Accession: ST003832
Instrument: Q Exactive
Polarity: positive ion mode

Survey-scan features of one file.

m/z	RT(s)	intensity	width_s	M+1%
378.114	435	4.0e4	15	-
214.082	435	4.0e4	15	-
418.076	437	3.6e5	22	15
115.050	437	2.6e5	8	-
378.083	437	2.3e5	22	-
203.066	437	2.0e5	19	-
315.034	437	1.6e5	16	-
217.118	437	1.3e5	25	-
194.048	437	1.2e5	25	-
155.010	437	9.7e4	15	-
306.081	437	8.9e4	24	-
171.029	437	8.9e4	21	-
282.083	437	8.3e4	16	-
272.076	437	7.4e4	30	-
412.124	437	6.9e4	22	-
319.095	437	6.8e4	15	-
282.060	437	6.0e4	16	-
462.160	437	5.8e4	16	-
117.077	437	5.7e4	13	-
526.121	437	5.4e4	36	-
175.090	437	5.2e4	69	-
466.119	438	4.6e5	13	16
369.042	438	3.1e5	15	-
392.118	438	2.8e5	18	-
150.058	438	2.3e5	21	-
205.064	438	1.2e5	21	-
256.092	438	9.9e4	16	-
395.110	438	9.1e4	25	-
385.016	438	7.8e4	16	-
354.202	438	5.8e4	33	-
538.162	440	3.4e5	12	-
189.123	440	1.4e5	13	-
648.200	440	9.3e4	15	-
176.055	440	6.4e4	23	-
72.044	440	6.0e4	29	-
215.175	440	5.4e4	10	-
379.098	440	4.5e4	19	-
528.135	441	2.4e5	10	-
544.132	441	1.4e5	24	-
347.097	441	1.3e5	19	-
469.037	441	1.0e5	50	-
289.114	441	8.0e4	19	-
440.058	441	7.4e4	24	-
577.168	441	7.4e4	13	-
638.174	441	6.8e4	12	-
218.047	441	6.6e4	22	-
434.050	441	5.1e4	9	-
356.121	441	5.0e4	7	-
456.162	441	4.8e4	10	-
616.173	443	2.0e5	13	-
176.092	443	1.5e5	21	-
130.159	443	1.2e5	23	-
606.147	443	1.2e5	12	-
446.058	443	1.2e5	41	-
205.097	443	1.1e5	18	-
188.071	443	9.5e4	21	-
366.148	443	9.2e4	7	-
448.058	443	8.2e4	42	-
273.038	443	7.7e4	23	-
620.161	443	7.5e4	12	-
191.111	443	6.2e4	20	-
419.060	443	5.2e4	16	-
184.061	443	5.2e4	33	-
570.168	443	4.8e4	7	-
485.011	443	4.1e4	15	-
296.131	443	4.1e4	25	-
127.076	444	4.2e5	16	-
122.082	444	2.7e5	12	-
147.044	444	2.5e5	13	-
173.082	444	2.2e5	15	-
119.049	444	2.0e5	16	-
229.155	444	1.3e5	13	-
630.189	444	1.2e5	12	-
587.196	444	1.1e5	13	-
233.135	444	9.1e4	15	-
230.066	444	8.3e4	18	-
385.156	444	6.5e4	18	-
481.147	444	6.1e4	12	-
190.102	444	6.0e4	12	-
166.086	444	5.0e4	29	-
123.044	446	3.4e5	15	-
168.069	446	3.3e5	112	-
150.076	446	2.6e5	29	-
144.096	446	1.8e5	16	-
142.096	446	1.0e5	12	-
322.132	446	6.9e4	23	-
129.092	446	6.2e4	15	-
324.092	446	4.8e4	30	-
91.054	446	4.8e4	7	-
183.029	446	4.3e4	32	-
480.115	446	4.0e4	33	-
156.075	447	3.5e5	13	-
366.096	447	1.6e5	13	-
453.173	447	8.6e4	13	-
463.087	447	7.6e4	42	-
289.072	447	7.2e4	26	-
412.144	447	4.5e4	11	-
152.047	447	4.4e4	67	-
163.075	447	4.4e4	41	-
193.143	447	4.4e4	47	-
343.233	447	3.8e4	15	-
112.087	447	3.6e4	29	-
443.103	449	3.5e5	32	30
451.136	449	1.6e5	15	-
786.163	449	1.4e5	13	47
227.055	449	1.2e5	24	-
463.028	449	7.9e4	32	-
192.116	449	7.3e4	16	-
450.170	449	6.2e4	12	-
263.091	449	6.1e4	18	-
389.031	449	5.4e4	21	-
171.077	450	4.3e5	15	-
153.066	450	1.3e5	15	-
137.071	450	1.0e5	26	-
429.044	450	7.1e4	48	-
789.618	450	4.6e4	23	-
156.066	450	4.2e4	17	-
228.232	450	4.1e4	39	-
517.097	450	3.8e4	20	-
141.018	450	3.6e4	9	-
115.039	452	3.5e5	21	-
389.118	452	3.4e5	21	30
148.097	452	1.3e5	15	-
197.045	452	1.2e5	21	-
367.049	452	1.2e5	27	-
232.093	452	1.1e5	26	-
309.137	452	6.4e4	17	-
207.124	452	6.2e4	57	-
116.039	452	6.0e4	12	-
163.133	452	5.3e4	72	-
85.028	452	4.6e4	12	-
260.076	452	4.1e4	20	-
450.140	452	4.0e4	14	-
423.092	453	1.6e5	47	-
218.085	453	7.3e4	23	-
326.084	453	5.1e4	23	-
344.059	453	4.3e4	17	-
496.146	453	4.2e4	11	-
731.105	453	4.1e4	17	-
555.113	453	4.0e4	11	-
123.100	453	3.9e4	40	-
199.071	453	3.8e4	19	-
261.060	455	9.1e4	24	-
398.142	455	4.9e4	11	-
186.124	455	4.8e4	15	-
193.002	455	4.0e4	35	-
270.108	455	3.8e4	12	-
399.070	455	3.6e4	9	-
322.076	456	8.7e4	24	-
280.136	456	8.3e4	29	-
160.133	456	4.7e4	42	-
308.133	458	3.6e5	27	-
138.076	458	1.9e5	48	-
224.128	458	1.2e5	138	-
377.088	458	9.1e4	72	-
492.097	458	6.0e4	18	-
421.335	458	5.7e4	72	-
367.094	458	5.5e4	8	-
147.092	458	5.2e4	43	-
130.086	458	4.7e4	20	-
309.092	458	4.6e4	23	-
128.071	458	4.6e4	23	-
201.051	458	4.5e4	23	-
514.078	458	3.9e4	12	-
323.108	459	2.5e5	26	13
177.062	459	1.8e5	11	-
351.103	459	1.6e5	12	26
204.098	459	1.3e5	18	-
319.063	459	1.0e5	47	-
208.093	459	7.6e4	12	-
269.076	459	6.6e4	12	-
380.154	459	5.9e4	14	-
246.108	459	5.2e4	32	-
400.149	459	4.7e4	18	-
188.092	459	4.6e4	15	-
90.018	459	4.4e4	21	-
329.045	459	4.2e4	18	-
328.123	459	3.8e4	8	-
253.103	461	4.6e5	23	-
331.137	461	2.6e5	18	-
119.034	461	9.7e4	21	-
301.031	461	9.3e4	24	-
386.168	461	9.3e4	23	-
353.118	461	7.1e4	29	-
500.082	461	5.8e4	17	-
101.023	461	5.7e4	20	-
160.061	461	4.6e4	23	-
428.120	461	4.5e4	8	-
302.135	461	4.2e4	17	-
333.092	461	4.0e4	20	-
325.124	462	1.7e5	18	-
311.108	462	1.7e5	24	-
253.111	462	5.3e4	54	-
329.122	462	5.1e4	21	-
164.144	462	4.9e4	48	-
162.040	464	2.8e5	24	-
205.191	464	1.9e5	73	-
486.063	464	8.3e4	26	-
406.078	464	7.9e4	42	-
458.130	464	3.9e4	27	-
